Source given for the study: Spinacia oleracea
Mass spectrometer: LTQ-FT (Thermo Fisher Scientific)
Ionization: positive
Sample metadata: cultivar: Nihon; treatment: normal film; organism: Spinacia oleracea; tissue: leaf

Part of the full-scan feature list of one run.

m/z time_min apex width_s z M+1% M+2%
502.595 45.89 1.2e4 14 - - -
460.713 45.89 1.1e4 12 - - -
378.030 45.89 9.0e3 69 - - -
368.570 45.89 8.7e3 31 - - -
954.575 45.89 8.4e3 76 - - -
1312.625 45.89 8.0e3 42 - - -
745.624 45.92 2.5e4 401 - - -
614.257 45.92 1.9e4 17 - - -
552.832 45.92 1.5e4 16 - - -
204.498 45.92 1.5e4 21 - - -
425.256 45.92 1.0e4 14 - - -
394.885 45.92 1.0e4 18 - - -
236.184 45.95 2.2e4 7 - - -
853.143 45.95 2.0e4 55 - - -
1007.646 45.95 1.4e4 75 - - -
394.889 45.95 1.1e4 21 - - -
551.353 45.95 9.5e3 12 - - -
425.265 45.95 9.1e3 15 - - -
460.703 45.95 9.0e3 14 - - -
308.001 45.98 2.2e4 14 - - -
757.527 45.98 2.1e4 57 - - -
788.590 45.98 1.5e4 82 - - -
775.510 45.98 1.4e4 59 1 50 -
1021.661 45.98 1.1e4 61 1 71 -
834.575 45.98 8.0e3 38 - - -
595.474 46.01 1.6e4 59 1 40 -
204.498 46.01 1.4e4 26 - - -
335.259 46.01 1.1e4 33 - - -
552.880 46.01 9.4e3 12 - - -
496.341 46.01 8.3e3 24 - - -
603.434 46.04 2.0e4 37 - - -
786.603 46.04 2.0e4 76 - - -
822.603 46.04 2.0e4 192 - - -
1105.714 46.04 7.7e3 10 - - -
613.468 46.06 2.4e4 55 1 47 -
770.608 46.06 2.0e4 184 1 53 -
655.514 46.06 1.4e4 51 - - -
502.588 46.06 1.3e4 41 - - -
425.270 46.06 1.2e4 28 - - -
1261.700 46.06 1.2e4 40 - - -
937.550 46.06 1.2e4 59 1 60 -
968.635 46.06 1.0e4 53 - - -
1008.649 46.06 8.0e3 49 - - -
309.998 46.09 2.4e4 35 - - -
614.274 46.09 1.7e4 35 - - -
552.845 46.09 1.6e4 30 - - -
394.893 46.09 1.5e4 17 - - -
1105.667 46.09 1.4e4 26 - - -
921.396 46.09 1.2e4 22 - - -
460.707 46.09 1.2e4 22 - - -
815.638 46.09 9.4e3 53 - - -
691.061 46.12 2.2e4 36 - - -
789.781 46.12 1.8e4 34 - - -
394.898 46.12 1.5e4 34 - - -
460.715 46.12 1.4e4 17 - - -
746.627 46.12 1.3e4 150 - - -
787.607 46.12 1.1e4 44 - - -
368.574 46.12 1.0e4 10 - - -
311.995 46.12 9.2e3 71 - - -
823.607 46.15 1.2e4 44 - - -
1279.212 46.18 2.4e4 82 - - -
853.478 46.18 1.2e4 41 - - -
389.113 46.18 8.1e3 10 - - -
614.290 46.21 1.9e4 7 - - -
853.810 46.21 8.8e3 14 - - -
1101.642 46.21 8.8e3 78 - - -
1121.737 46.21 8.2e3 52 - - -
654.511 46.24 2.9e4 61 - - -
381.036 46.24 1.1e4 211 - - -
502.601 46.27 1.2e4 16 - - -
425.280 46.27 1.2e4 25 - - -
460.719 46.27 1.1e4 27 - - -
1286.703 46.32 1.3e4 73 - - -
425.287 46.32 9.5e3 16 - - -
394.910 46.32 8.6e3 18 - - -
460.727 46.32 8.1e3 12 - - -
308.001 46.35 2.8e4 44 - - -
460.709 46.38 1.0e4 26 - - -
614.283 46.44 2.1e4 32 - - -
552.860 46.44 1.7e4 23 - - -
1287.707 46.44 9.3e3 65 - - -
368.576 46.44 8.8e3 21 - - -
394.901 46.48 1.3e4 21 - - -
338.342 46.51 2.4e4 47 1 26 -
789.773 46.51 1.3e4 15 - - -
311.995 46.57 8.4e3 24 - - -
552.839 46.60 1.3e4 23 - - -
1382.045 46.60 9.0e3 15 - - -
615.406 46.60 7.7e3 89 - - -
614.264 46.67 1.4e4 21 - - -
789.765 46.67 1.3e4 23 - - -
394.887 46.67 9.4e3 28 - - -
921.381 46.67 8.8e3 25 - - -
614.253 46.73 1.2e4 15 - - -
394.884 46.73 9.7e3 23 - - -
460.694 46.73 7.6e3 10 - - -
236.184 46.83 2.6e4 11 - - -
603.434 46.83 2.0e4 32 1 15 -
308.001 46.83 2.0e4 8 - - -
350.117 46.83 1.8e4 58 1 19 -
